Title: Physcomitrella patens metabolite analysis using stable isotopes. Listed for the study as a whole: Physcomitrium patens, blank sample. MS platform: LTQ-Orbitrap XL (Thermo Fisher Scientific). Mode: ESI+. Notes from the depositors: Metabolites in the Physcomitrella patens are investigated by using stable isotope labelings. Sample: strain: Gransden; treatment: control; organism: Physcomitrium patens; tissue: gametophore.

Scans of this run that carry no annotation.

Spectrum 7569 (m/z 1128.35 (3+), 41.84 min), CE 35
753.65 : 33%,
797.15 : 100%,
825.61 : 62%,
931.54 : 28%,
988.04 : 40%,
1023.70 : 43%,
1080.15 : 40%,
1224.22 : 25%,
1733.61 : 44%,
1790.35 : 39%

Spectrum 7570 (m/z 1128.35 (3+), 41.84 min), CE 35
754.13 : 37%,
796.94 : 74%,
797.69 : 100%,
825.80 : 76%,
931.84 : 59%,
988.70 : 36%,
1023.94 : 60%,
1080.66 : 35%,
1790.52 : 41%,
1791.44 : 34%

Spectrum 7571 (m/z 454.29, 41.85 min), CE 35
313.24 : 4%,
314.36 : 45%,
394.11 : 3%,
437.13 : 100%

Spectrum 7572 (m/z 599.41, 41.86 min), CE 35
203.21 : 9%,
221.14 : 73%,
299.17 : 12%,
391.36 : 28%,
419.41 : 20%,
441.32 : 9%,
507.36 : 95%,
525.42 : 9%,
563.47 : 11%,
581.31 : 100%

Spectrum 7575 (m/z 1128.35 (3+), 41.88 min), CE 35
753.64 : 34%,
797.12 : 100%,
825.58 : 42%,
988.25 : 41%,
1023.75 : 49%,
1080.22 : 33%,
1115.67 : 26%,
1408.31 : 36%,
1634.50 : 28%,
1733.53 : 39%

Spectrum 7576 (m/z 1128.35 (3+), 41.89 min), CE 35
753.49 : 33%,
797.01 : 73%,
797.65 : 100%,
825.88 : 80%,
988.58 : 81%,
1024.32 : 36%,
1080.77 : 57%,
1408.33 : 37%,
1790.38 : 42%,
1791.43 : 47%

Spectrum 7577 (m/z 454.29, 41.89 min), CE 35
313.58 : 10%,
314.44 : 35%,
394.13 : 4%,
437.16 : 100%

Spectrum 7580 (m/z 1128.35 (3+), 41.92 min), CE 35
753.75 : 54%,
797.22 : 100%,
826.23 : 39%,
931.87 : 38%,
988.12 : 28%,
988.85 : 33%,
1023.88 : 42%,
1080.37 : 39%,
1733.58 : 29%,
1790.47 : 33%

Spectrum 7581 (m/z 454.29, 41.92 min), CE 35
313.30 : 47%,
393.12 : 3%,
436.12 : 100%

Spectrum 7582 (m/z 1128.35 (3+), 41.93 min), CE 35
753.75 : 67%,
796.94 : 63%,
797.55 : 100%,
825.73 : 87%,
931.82 : 50%,
988.36 : 68%,
1080.46 : 49%,
1734.39 : 40%,
1790.38 : 37%,
1791.41 : 43%

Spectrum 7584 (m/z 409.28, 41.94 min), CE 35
201.22 : 18%,
209.10 : 16%,
221.12 : 28%,
229.18 : 13%,
231.28 : 13%,
287.22 : 23%,
300.28 : 82%,
353.25 : 11%,
373.30 : 18%,
391.29 : 100%

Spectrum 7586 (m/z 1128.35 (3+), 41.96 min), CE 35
753.44 : 38%,
754.22 : 39%,
796.99 : 100%,
797.77 : 85%,
825.82 : 73%,
931.85 : 67%,
988.57 : 73%,
1023.85 : 58%,
1080.31 : 49%,
1790.53 : 41%

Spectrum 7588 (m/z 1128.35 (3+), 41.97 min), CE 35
753.87 : 80%,
797.00 : 94%,
797.62 : 100%,
825.75 : 86%,
931.87 : 49%,
988.38 : 72%,
1024.25 : 53%,
1080.45 : 60%,
1790.40 : 45%,
1791.49 : 50%

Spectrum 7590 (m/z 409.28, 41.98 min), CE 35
199.23 : 8%,
201.23 : 17%,
209.27 : 12%,
221.08 : 32%,
229.26 : 12%,
287.19 : 23%,
300.29 : 76%,
335.35 : 12%,
373.35 : 15%,
391.21 : 100%

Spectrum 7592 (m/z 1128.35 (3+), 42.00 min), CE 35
753.77 : 39%,
797.23 : 100%,
798.24 : 27%,
825.42 : 26%,
932.34 : 25%,
988.40 : 47%,
1023.90 : 38%,
1080.31 : 29%,
1790.42 : 33%,
1791.52 : 25%

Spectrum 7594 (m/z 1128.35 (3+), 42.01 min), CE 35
753.69 : 44%,
797.03 : 81%,
931.64 : 62%,
988.12 : 71%,
1023.69 : 61%,
1080.22 : 100%,
1224.35 : 68%,
1408.55 : 54%,
1634.52 : 40%,
1733.34 : 45%

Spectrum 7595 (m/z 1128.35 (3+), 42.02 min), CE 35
754.25 : 41%,
797.35 : 100%,
798.07 : 31%,
825.88 : 51%,
931.87 : 35%,
988.39 : 44%,
1024.16 : 50%,
1734.54 : 30%,
1790.35 : 23%,
1791.37 : 27%

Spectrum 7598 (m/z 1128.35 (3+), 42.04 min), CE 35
753.59 : 24%,
754.19 : 21%,
797.23 : 100%,
825.44 : 22%,
826.23 : 27%,
931.83 : 28%,
988.35 : 32%,
1080.57 : 28%,
1790.33 : 23%,
1791.65 : 22%

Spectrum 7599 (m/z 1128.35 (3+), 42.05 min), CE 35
753.78 : 46%,
797.30 : 100%,
825.93 : 58%,
875.33 : 23%,
932.33 : 25%,
988.73 : 41%,
1024.01 : 39%,
1080.62 : 44%,
1790.31 : 28%,
1791.47 : 32%

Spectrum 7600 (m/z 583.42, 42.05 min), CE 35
221.23 : 8%,
287.24 : 3%,
364.23 : 3%,
377.20 : 3%,
425.50 : 5%,
477.42 : 5%,
491.45 : 100%,
547.31 : 4%,
564.89 : 4%,
565.53 : 19%

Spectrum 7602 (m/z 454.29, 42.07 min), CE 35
282.59 : 3%,
313.28 : 61%,
367.45 : 2%,
393.13 : 4%,
394.97 : 2%,
435.61 : 13%,
436.26 : 100%,
444.96 : 8%,
445.66 : 3%

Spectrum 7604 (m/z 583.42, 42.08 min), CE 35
221.19 : 12%,
287.28 : 3%,
364.32 : 4%,
425.37 : 9%,
477.34 : 4%,
491.34 : 100%,
492.44 : 21%,
564.81 : 6%,
565.43 : 18%,
566.50 : 7%

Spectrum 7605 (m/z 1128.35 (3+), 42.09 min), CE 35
753.71 : 33%,
797.24 : 100%,
825.81 : 45%,
931.76 : 26%,
988.07 : 30%,
1023.77 : 37%,
1080.33 : 27%,
1634.50 : 23%,
1733.65 : 21%,
1790.57 : 24%

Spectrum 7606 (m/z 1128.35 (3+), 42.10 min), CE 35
797.09 : 41%,
803.44 : 28%,
825.60 : 76%,
931.61 : 100%,
978.78 : 36%,
1109.37 : 32%,
1115.99 : 39%,
1172.42 : 27%,
1733.61 : 38%,
1790.70 : 41%

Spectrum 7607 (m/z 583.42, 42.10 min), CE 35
221.15 : 10%,
222.13 : 7%,
378.40 : 4%,
425.36 : 6%,
426.39 : 8%,
478.44 : 5%,
491.52 : 38%,
492.47 : 100%,
565.53 : 8%,
566.41 : 27%

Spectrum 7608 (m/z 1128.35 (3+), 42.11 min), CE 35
753.81 : 45%,
797.32 : 100%,
825.91 : 51%,
875.47 : 26%,
932.21 : 49%,
988.94 : 38%,
1023.88 : 39%,
1080.87 : 46%,
1734.50 : 36%,
1791.20 : 25%

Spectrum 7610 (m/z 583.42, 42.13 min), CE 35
209.24 : 4%,
221.20 : 16%,
377.31 : 4%,
399.39 : 3%,
425.27 : 7%,
477.40 : 5%,
491.39 : 100%,
492.38 : 24%,
565.40 : 15%,
566.37 : 6%

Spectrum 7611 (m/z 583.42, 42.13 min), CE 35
221.18 : 9%,
222.21 : 4%,
378.30 : 6%,
425.35 : 5%,
426.40 : 8%,
491.39 : 27%,
492.35 : 100%,
548.45 : 5%,
565.71 : 9%,
566.48 : 21%

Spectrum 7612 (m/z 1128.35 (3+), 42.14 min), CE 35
753.66 : 43%,
797.14 : 100%,
825.58 : 54%,
931.63 : 47%,
988.21 : 40%,
1023.56 : 34%,
1080.29 : 39%,
1408.18 : 32%,
1634.35 : 33%,
1790.51 : 38%

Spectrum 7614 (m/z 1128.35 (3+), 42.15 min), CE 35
753.43 : 43%,
796.93 : 88%,
797.63 : 100%,
825.59 : 46%,
826.24 : 40%,
932.03 : 66%,
988.42 : 79%,
1023.90 : 64%,
1080.72 : 50%,
1790.78 : 54%

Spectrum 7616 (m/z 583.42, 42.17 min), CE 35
221.14 : 16%,
364.28 : 4%,
377.25 : 5%,
385.36 : 4%,
425.40 : 10%,
477.33 : 4%,
491.35 : 100%,
492.43 : 14%,
565.38 : 13%,
566.40 : 7%

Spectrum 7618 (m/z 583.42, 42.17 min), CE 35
221.08 : 14%,
222.17 : 6%,
377.26 : 5%,
425.33 : 6%,
426.40 : 8%,
478.39 : 6%,
491.34 : 31%,
492.38 : 100%,
565.33 : 7%,
566.38 : 26%

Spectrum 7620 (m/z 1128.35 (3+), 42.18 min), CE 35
753.58 : 36%,
797.16 : 100%,
825.63 : 37%,
875.21 : 22%,
931.79 : 40%,
988.22 : 32%,
1023.54 : 23%,
1408.27 : 34%,
1733.56 : 28%,
1790.60 : 30%

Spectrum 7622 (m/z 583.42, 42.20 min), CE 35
221.19 : 16%,
364.30 : 4%,
377.26 : 4%,
399.25 : 4%,
425.32 : 11%,
477.36 : 4%,
491.41 : 100%,
492.43 : 18%,
565.42 : 15%,
566.37 : 7%

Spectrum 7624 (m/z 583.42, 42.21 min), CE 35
221.17 : 15%,
222.17 : 7%,
377.33 : 6%,
425.32 : 6%,
426.43 : 10%,
478.43 : 8%,
491.35 : 45%,
492.41 : 100%,
565.46 : 14%,
566.49 : 28%

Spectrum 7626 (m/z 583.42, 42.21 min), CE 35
221.11 : 7%,
222.23 : 11%,
377.32 : 4%,
426.36 : 6%,
427.41 : 8%,
479.41 : 6%,
491.43 : 5%,
492.38 : 42%,
493.38 : 100%,
567.35 : 37%

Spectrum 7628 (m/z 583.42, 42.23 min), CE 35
221.10 : 18%,
364.14 : 4%,
377.24 : 4%,
399.49 : 4%,
425.38 : 11%,
477.34 : 5%,
491.37 : 100%,
492.49 : 24%,
565.39 : 14%,
566.49 : 5%

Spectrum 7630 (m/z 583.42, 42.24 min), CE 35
221.12 : 20%,
222.10 : 7%,
377.38 : 10%,
378.30 : 6%,
425.38 : 10%,
426.41 : 9%,
491.36 : 50%,
492.36 : 100%,
565.39 : 23%,
566.43 : 36%

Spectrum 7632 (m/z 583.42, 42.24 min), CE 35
221.09 : 10%,
222.12 : 7%,
223.28 : 5%,
379.36 : 5%,
426.31 : 6%,
427.39 : 8%,
479.37 : 6%,
492.40 : 37%,
493.36 : 100%,
567.41 : 31%

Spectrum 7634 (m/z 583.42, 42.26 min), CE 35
221.21 : 15%,
375.39 : 3%,
377.20 : 4%,
399.47 : 3%,
425.28 : 10%,
477.35 : 4%,
491.37 : 100%,
492.43 : 25%,
565.44 : 15%,
566.46 : 5%

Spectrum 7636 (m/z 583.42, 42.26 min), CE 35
221.19 : 12%,
222.20 : 7%,
400.26 : 5%,
425.28 : 5%,
426.43 : 9%,
478.47 : 5%,
491.51 : 30%,
492.39 : 100%,
548.47 : 4%,
566.29 : 26%

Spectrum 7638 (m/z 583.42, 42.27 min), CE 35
221.15 : 9%,
222.17 : 10%,
378.48 : 5%,
379.31 : 5%,
426.21 : 8%,
427.44 : 9%,
478.43 : 5%,
492.47 : 43%,
493.39 : 100%,
567.44 : 40%

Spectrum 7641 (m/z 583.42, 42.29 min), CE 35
221.09 : 14%,
364.30 : 4%,
377.35 : 7%,
385.37 : 4%,
399.42 : 4%,
425.47 : 10%,
477.38 : 5%,
491.36 : 100%,
547.40 : 4%,
565.35 : 17%

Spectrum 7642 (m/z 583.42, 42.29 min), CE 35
221.08 : 15%,
222.16 : 4%,
377.28 : 5%,
378.30 : 4%,
425.35 : 6%,
426.35 : 11%,
491.38 : 32%,
492.37 : 100%,
565.41 : 8%,
566.51 : 24%

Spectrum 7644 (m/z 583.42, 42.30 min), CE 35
221.08 : 12%,
222.20 : 9%,
223.18 : 5%,
377.25 : 5%,
378.24 : 5%,
426.47 : 7%,
427.37 : 9%,
492.47 : 43%,
493.41 : 100%,
567.43 : 34%

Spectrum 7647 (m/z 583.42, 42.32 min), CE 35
221.16 : 14%,
247.18 : 3%,
375.30 : 3%,
377.34 : 5%,
385.36 : 5%,
399.39 : 5%,
425.30 : 12%,
477.40 : 6%,
491.37 : 100%,
565.41 : 17%

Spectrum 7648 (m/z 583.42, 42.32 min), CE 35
221.19 : 18%,
222.21 : 7%,
377.30 : 8%,
425.42 : 9%,
426.38 : 8%,
478.44 : 7%,
491.39 : 44%,
492.48 : 100%,
565.36 : 18%,
566.51 : 33%

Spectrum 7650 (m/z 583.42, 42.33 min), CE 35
220.99 : 8%,
222.13 : 12%,
379.33 : 6%,
426.38 : 9%,
427.31 : 10%,
479.32 : 8%,
492.59 : 67%,
493.49 : 100%,
549.44 : 8%,
567.36 : 42%

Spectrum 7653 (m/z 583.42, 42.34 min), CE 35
221.13 : 14%,
364.26 : 3%,
375.28 : 4%,
377.35 : 7%,
385.38 : 4%,
399.31 : 5%,
425.33 : 9%,
477.42 : 5%,
491.35 : 100%,
565.37 : 18%

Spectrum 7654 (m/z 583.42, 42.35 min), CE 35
221.13 : 13%,
222.17 : 6%,
425.33 : 8%,
426.41 : 10%,
478.38 : 5%,
491.41 : 39%,
492.45 : 100%,
548.48 : 6%,
565.41 : 11%,
566.37 : 28%

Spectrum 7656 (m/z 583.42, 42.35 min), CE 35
221.17 : 8%,
222.25 : 10%,
426.39 : 7%,
427.36 : 6%,
479.33 : 9%,
492.39 : 38%,
493.41 : 100%,
511.37 : 5%,
566.87 : 7%,
567.55 : 32%

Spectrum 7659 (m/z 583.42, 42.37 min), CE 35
209.23 : 4%,
221.17 : 13%,
375.18 : 4%,
377.26 : 5%,
385.39 : 4%,
399.39 : 4%,
425.36 : 11%,
477.50 : 4%,
491.36 : 100%,
565.43 : 18%

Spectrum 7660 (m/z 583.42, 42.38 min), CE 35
221.19 : 14%,
222.21 : 6%,
425.36 : 7%,
426.31 : 10%,
478.32 : 5%,
491.36 : 45%,
492.40 : 100%,
548.41 : 6%,
565.38 : 16%,
566.50 : 31%

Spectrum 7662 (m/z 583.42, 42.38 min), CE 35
221.17 : 15%,
222.18 : 11%,
378.34 : 7%,
426.39 : 6%,
427.43 : 11%,
479.42 : 8%,
492.33 : 50%,
493.37 : 100%,
549.30 : 7%,
567.39 : 51%

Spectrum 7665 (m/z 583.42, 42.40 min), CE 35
221.14 : 15%,
364.32 : 3%,
377.26 : 6%,
385.45 : 4%,
399.34 : 3%,
425.31 : 10%,
477.35 : 5%,
491.35 : 100%,
547.39 : 3%,
565.35 : 19%

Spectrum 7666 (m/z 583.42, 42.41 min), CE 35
221.07 : 12%,
222.15 : 6%,
378.32 : 6%,
400.48 : 4%,
425.38 : 5%,
426.42 : 9%,
478.46 : 5%,
491.48 : 41%,
492.41 : 100%,
566.44 : 27%

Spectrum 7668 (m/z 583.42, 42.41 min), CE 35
221.18 : 14%,
222.21 : 13%,
379.38 : 8%,
426.35 : 8%,
427.33 : 10%,
479.41 : 8%,
492.58 : 59%,
493.41 : 100%,
549.40 : 8%,
567.34 : 62%

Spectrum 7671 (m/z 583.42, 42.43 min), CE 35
221.17 : 15%,
364.28 : 3%,
375.42 : 3%,
377.20 : 5%,
385.40 : 4%,
399.41 : 4%,
425.34 : 9%,
477.37 : 6%,
491.36 : 100%,
565.39 : 19%

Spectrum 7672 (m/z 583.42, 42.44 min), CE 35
221.08 : 14%,
222.27 : 8%,
376.45 : 5%,
425.33 : 5%,
426.40 : 11%,
478.45 : 5%,
491.42 : 38%,
492.35 : 100%,
565.44 : 9%,
566.42 : 24%

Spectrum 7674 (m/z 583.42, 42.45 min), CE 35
221.08 : 9%,
222.17 : 11%,
223.22 : 5%,
377.34 : 7%,
426.37 : 8%,
427.31 : 8%,
479.40 : 7%,
492.51 : 52%,
493.38 : 100%,
567.48 : 45%

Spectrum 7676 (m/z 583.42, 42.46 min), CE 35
221.12 : 15%,
377.07 : 4%,
385.40 : 3%,
399.32 : 3%,
425.36 : 11%,
477.29 : 5%,
491.38 : 100%,
492.46 : 21%,
565.42 : 17%,
566.42 : 5%

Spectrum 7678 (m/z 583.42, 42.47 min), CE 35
221.05 : 13%,
222.13 : 7%,
377.27 : 5%,
425.29 : 7%,
426.37 : 9%,
478.48 : 7%,
491.36 : 33%,
492.37 : 100%,
565.38 : 7%,
566.43 : 28%

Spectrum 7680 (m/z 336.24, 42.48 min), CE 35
319.02 : 100%

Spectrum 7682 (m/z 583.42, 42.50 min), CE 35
221.10 : 16%,
377.26 : 7%,
385.42 : 4%,
399.36 : 4%,
425.38 : 12%,
477.41 : 5%,
491.37 : 100%,
492.33 : 26%,
565.35 : 16%,
566.32 : 8%

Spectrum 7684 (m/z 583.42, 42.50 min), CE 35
221.14 : 13%,
222.17 : 7%,
378.27 : 6%,
425.43 : 6%,
426.36 : 10%,
478.33 : 5%,
491.48 : 41%,
492.40 : 100%,
548.42 : 5%,
566.42 : 32%

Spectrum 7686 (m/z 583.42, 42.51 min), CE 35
221.21 : 7%,
222.12 : 9%,
387.32 : 5%,
426.31 : 7%,
427.34 : 10%,
491.61 : 7%,
492.40 : 48%,
493.39 : 100%,
549.42 : 5%,
567.36 : 45%

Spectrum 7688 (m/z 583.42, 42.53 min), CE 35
221.17 : 16%,
364.38 : 5%,
377.31 : 4%,
385.36 : 4%,
425.28 : 10%,
477.49 : 4%,
491.33 : 100%,
492.38 : 21%,
565.32 : 14%,
566.45 : 5%

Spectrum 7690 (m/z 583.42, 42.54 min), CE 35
221.12 : 14%,
222.21 : 7%,
378.29 : 6%,
425.28 : 7%,
426.38 : 9%,
478.39 : 5%,
491.34 : 35%,
492.40 : 100%,
565.47 : 10%,
566.46 : 28%

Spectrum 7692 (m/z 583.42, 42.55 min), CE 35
221.19 : 10%,
222.14 : 14%,
426.51 : 6%,
427.34 : 12%,
491.53 : 6%,
492.47 : 58%,
493.36 : 100%,
511.40 : 6%,
549.39 : 6%,
567.41 : 45%

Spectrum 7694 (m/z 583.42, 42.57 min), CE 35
221.24 : 16%,
364.28 : 3%,
377.28 : 4%,
399.23 : 5%,
425.40 : 10%,
477.33 : 5%,
491.35 : 100%,
492.44 : 21%,
565.38 : 14%,
566.50 : 6%

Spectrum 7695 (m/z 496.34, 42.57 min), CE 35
184.11 : 30%,
478.33 : 100%

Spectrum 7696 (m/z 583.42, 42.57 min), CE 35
221.02 : 12%,
222.20 : 7%,
378.33 : 5%,
425.26 : 5%,
426.37 : 11%,
478.38 : 6%,
491.50 : 40%,
492.40 : 100%,
565.85 : 9%,
566.50 : 24%

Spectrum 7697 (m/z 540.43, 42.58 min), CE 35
283.30 : 9%,
340.33 : 100%,
366.39 : 2%

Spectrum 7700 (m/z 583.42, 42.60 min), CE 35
221.17 : 14%,
377.32 : 4%,
385.31 : 4%,
425.31 : 11%,
477.33 : 5%,
491.39 : 100%,
492.36 : 20%,
564.81 : 3%,
565.46 : 14%,
566.40 : 5%

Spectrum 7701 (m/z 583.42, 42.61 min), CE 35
221.19 : 15%,
222.18 : 7%,
378.30 : 6%,
425.40 : 6%,
426.38 : 9%,
478.38 : 8%,
491.42 : 40%,
492.38 : 100%,
565.39 : 11%,
566.48 : 31%

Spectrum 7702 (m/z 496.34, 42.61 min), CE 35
184.05 : 26%,
478.35 : 100%

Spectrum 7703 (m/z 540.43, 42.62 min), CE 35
283.26 : 9%,
340.38 : 100%,
366.41 : 2%

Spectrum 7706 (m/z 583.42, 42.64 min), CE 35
221.13 : 14%,
364.22 : 4%,
377.29 : 4%,
399.30 : 5%,
425.36 : 11%,
477.33 : 4%,
491.35 : 100%,
492.36 : 23%,
565.34 : 16%,
566.42 : 7%

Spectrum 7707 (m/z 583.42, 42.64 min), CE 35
221.17 : 13%,
222.22 : 7%,
377.37 : 6%,
425.31 : 7%,
426.32 : 9%,
478.39 : 7%,
491.38 : 42%,
492.38 : 100%,
565.45 : 15%,
566.53 : 30%

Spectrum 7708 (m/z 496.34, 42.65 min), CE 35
184.05 : 29%,
478.31 : 100%

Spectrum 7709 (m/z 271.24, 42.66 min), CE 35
109.11 : 17%,
121.07 : 18%,
135.09 : 16%,
149.14 : 21%,
161.13 : 47%,
175.16 : 60%,
187.18 : 15%,
201.21 : 24%,
215.19 : 99%,
229.18 : 100%

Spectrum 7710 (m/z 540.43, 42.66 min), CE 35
283.37 : 11%,
300.31 : 2%,
340.37 : 100%,
422.32 : 2%

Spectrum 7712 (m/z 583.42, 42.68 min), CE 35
221.20 : 16%,
377.11 : 5%,
399.44 : 4%,
425.39 : 9%,
477.45 : 5%,
491.39 : 100%,
492.43 : 21%,
564.86 : 4%,
565.47 : 13%,
566.35 : 6%

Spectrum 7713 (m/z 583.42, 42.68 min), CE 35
221.09 : 17%,
222.16 : 6%,
377.33 : 6%,
425.29 : 8%,
426.36 : 10%,
478.43 : 6%,
491.50 : 53%,
492.35 : 100%,
565.38 : 15%,
566.48 : 34%

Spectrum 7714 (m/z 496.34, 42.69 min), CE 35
184.06 : 29%,
478.33 : 100%

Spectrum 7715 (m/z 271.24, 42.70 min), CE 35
109.11 : 16%,
121.15 : 18%,
135.15 : 17%,
149.18 : 18%,
161.09 : 47%,
175.08 : 57%,
189.27 : 16%,
201.18 : 25%,
215.16 : 98%,
229.19 : 100%

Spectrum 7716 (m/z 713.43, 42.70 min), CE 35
441.34 : 4%,
459.40 : 9%,
477.41 : 3%,
533.39 : 7%,
549.34 : 3%,
551.38 : 100%,
593.39 : 2%,
659.48 : 3%,
677.40 : 5%,
695.28 : 10%

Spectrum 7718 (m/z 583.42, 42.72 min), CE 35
221.19 : 13%,
377.12 : 5%,
399.36 : 4%,
425.29 : 9%,
477.30 : 5%,
491.38 : 100%,
492.45 : 24%,
547.39 : 4%,
565.45 : 16%,
566.50 : 7%

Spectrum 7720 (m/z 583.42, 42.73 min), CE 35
221.17 : 11%,
222.17 : 7%,
378.30 : 6%,
425.38 : 8%,
426.35 : 10%,
478.36 : 6%,
491.43 : 36%,
492.40 : 100%,
565.41 : 9%,
566.52 : 35%

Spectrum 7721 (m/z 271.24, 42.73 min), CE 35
109.04 : 18%,
121.16 : 18%,
135.18 : 16%,
149.12 : 17%,
161.15 : 48%,
175.10 : 55%,
187.19 : 17%,
201.12 : 24%,
215.18 : 95%,
229.26 : 100%

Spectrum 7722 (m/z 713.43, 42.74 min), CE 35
441.30 : 4%,
459.36 : 8%,
477.41 : 2%,
533.39 : 7%,
549.52 : 2%,
551.41 : 100%,
593.41 : 4%,
659.46 : 3%,
677.38 : 6%,
695.42 : 10%

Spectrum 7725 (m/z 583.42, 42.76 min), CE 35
221.17 : 14%,
375.26 : 3%,
377.22 : 6%,
385.35 : 4%,
399.41 : 4%,
425.38 : 11%,
477.42 : 5%,
491.34 : 100%,
547.48 : 3%,
565.47 : 19%

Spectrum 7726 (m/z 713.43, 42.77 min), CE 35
441.46 : 3%,
459.43 : 9%,
477.43 : 3%,
533.46 : 9%,
549.42 : 3%,
551.36 : 100%,
593.43 : 3%,
659.42 : 3%,
677.37 : 6%,
695.29 : 12%

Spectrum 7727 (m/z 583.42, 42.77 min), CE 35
221.11 : 13%,
377.36 : 5%,
386.43 : 4%,
425.33 : 6%,
426.41 : 11%,
478.42 : 5%,
491.36 : 32%,
492.44 : 100%,
565.54 : 11%,
566.47 : 29%

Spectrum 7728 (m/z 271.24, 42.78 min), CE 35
109.11 : 18%,
121.12 : 19%,
135.12 : 19%,
149.21 : 19%,
161.10 : 48%,
175.15 : 56%,
187.20 : 20%,
201.15 : 25%,
215.16 : 100%,
229.22 : 94%

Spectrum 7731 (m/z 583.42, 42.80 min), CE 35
209.21 : 3%,
221.13 : 15%,
377.34 : 5%,
385.31 : 3%,
399.47 : 3%,
425.33 : 12%,
477.28 : 5%,
491.36 : 100%,
547.39 : 4%,
565.37 : 22%

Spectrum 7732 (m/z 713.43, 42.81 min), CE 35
441.34 : 4%,
459.35 : 9%,
477.43 : 3%,
533.48 : 8%,
549.44 : 3%,
551.41 : 100%,
593.54 : 3%,
659.53 : 4%,
677.33 : 7%,
695.48 : 11%

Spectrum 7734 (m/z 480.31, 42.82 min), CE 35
339.34 : 59%,
419.17 : 6%,
420.31 : 3%,
462.17 : 100%

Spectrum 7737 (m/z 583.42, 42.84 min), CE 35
221.10 : 13%,
375.29 : 3%,
377.24 : 5%,
385.33 : 4%,
399.37 : 5%,
425.40 : 11%,
477.57 : 4%,
491.38 : 100%,
547.40 : 4%,
565.33 : 20%

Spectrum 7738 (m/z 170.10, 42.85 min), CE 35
59.10 : 4%,
60.00 : 2%,
92.08 : 100%,
93.11 : 19%,
128.21 : 4%,
141.96 : 3%,
143.21 : 14%,
153.16 : 9%,
155.17 : 7%,
170.10 : 29%

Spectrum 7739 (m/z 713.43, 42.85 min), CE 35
441.31 : 5%,
459.37 : 9%,
477.31 : 3%,
533.37 : 8%,
549.51 : 3%,
551.35 : 100%,
593.47 : 3%,
659.33 : 3%,
677.54 : 5%,
695.29 : 14%

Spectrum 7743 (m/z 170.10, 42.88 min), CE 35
58.03 : 5%,
59.04 : 7%,
60.05 : 4%,
92.03 : 100%,
93.10 : 16%,
140.64 : 4%,
143.18 : 6%,
153.10 : 12%,
155.11 : 4%,
170.10 : 29%

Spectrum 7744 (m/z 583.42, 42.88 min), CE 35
221.31 : 12%,
375.38 : 4%,
377.24 : 6%,
385.47 : 3%,
399.39 : 4%,
425.28 : 12%,
477.34 : 8%,
491.45 : 100%,
547.46 : 4%,
565.37 : 29%

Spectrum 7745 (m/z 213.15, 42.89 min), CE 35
181.07 : 100%

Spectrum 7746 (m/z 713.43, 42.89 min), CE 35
441.47 : 4%,
459.39 : 8%,
533.53 : 7%,
549.34 : 3%,
551.40 : 100%,
593.44 : 3%,
659.57 : 3%,
677.43 : 4%,
694.75 : 3%,
695.41 : 14%

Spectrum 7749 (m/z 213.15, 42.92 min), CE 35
181.10 : 100%

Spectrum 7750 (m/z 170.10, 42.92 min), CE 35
58.02 : 4%,
59.04 : 6%,
91.98 : 100%,
93.01 : 19%,
110.07 : 3%,
143.15 : 9%,
152.04 : 4%,
153.21 : 11%,
155.15 : 5%,
170.17 : 31%

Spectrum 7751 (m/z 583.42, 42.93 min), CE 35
221.11 : 14%,
364.35 : 3%,
377.34 : 5%,
385.36 : 4%,
399.38 : 4%,
425.33 : 10%,
477.41 : 6%,
491.43 : 100%,
547.53 : 4%,
565.34 : 27%

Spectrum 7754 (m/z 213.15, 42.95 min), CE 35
181.10 : 100%,
182.13 : 8%

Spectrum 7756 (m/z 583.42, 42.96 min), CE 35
209.17 : 4%,
221.14 : 12%,
377.23 : 6%,
385.34 : 4%,
399.38 : 4%,
425.37 : 11%,
477.42 : 6%,
491.37 : 100%,
547.39 : 5%,
565.46 : 26%

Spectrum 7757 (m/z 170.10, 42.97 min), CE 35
58.05 : 12%,
59.09 : 15%,
92.03 : 100%,
93.14 : 19%,
129.03 : 6%,
143.09 : 12%,
152.14 : 8%,
153.11 : 13%,
155.16 : 10%,
170.12 : 19%

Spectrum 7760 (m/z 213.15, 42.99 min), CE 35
181.03 : 100%,
182.12 : 8%

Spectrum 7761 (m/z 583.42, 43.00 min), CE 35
221.13 : 12%,
359.33 : 3%,
375.35 : 4%,
377.34 : 6%,
399.23 : 5%,
425.35 : 12%,
477.38 : 6%,
491.40 : 100%,
547.51 : 4%,
565.43 : 31%

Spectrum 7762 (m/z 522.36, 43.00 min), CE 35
184.13 : 100%,
504.35 : 86%

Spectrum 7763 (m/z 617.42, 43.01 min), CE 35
209.17 : 4%,
221.23 : 12%,
233.28 : 5%,
271.36 : 4%,
286.28 : 17%,
391.20 : 13%,
525.51 : 7%,
537.43 : 16%,
581.32 : 13%,
599.36 : 100%

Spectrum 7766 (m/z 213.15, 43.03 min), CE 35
181.09 : 100%,
182.12 : 7%,
195.09 : 2%

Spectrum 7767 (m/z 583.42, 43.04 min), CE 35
221.15 : 13%,
377.32 : 5%,
399.30 : 5%,
425.39 : 12%,
477.33 : 6%,
491.35 : 100%,
509.42 : 4%,
547.51 : 4%,
564.92 : 7%,
565.55 : 25%

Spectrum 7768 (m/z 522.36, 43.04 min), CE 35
184.07 : 100%,
281.98 : 2%,
504.30 : 79%,
505.63 : 3%
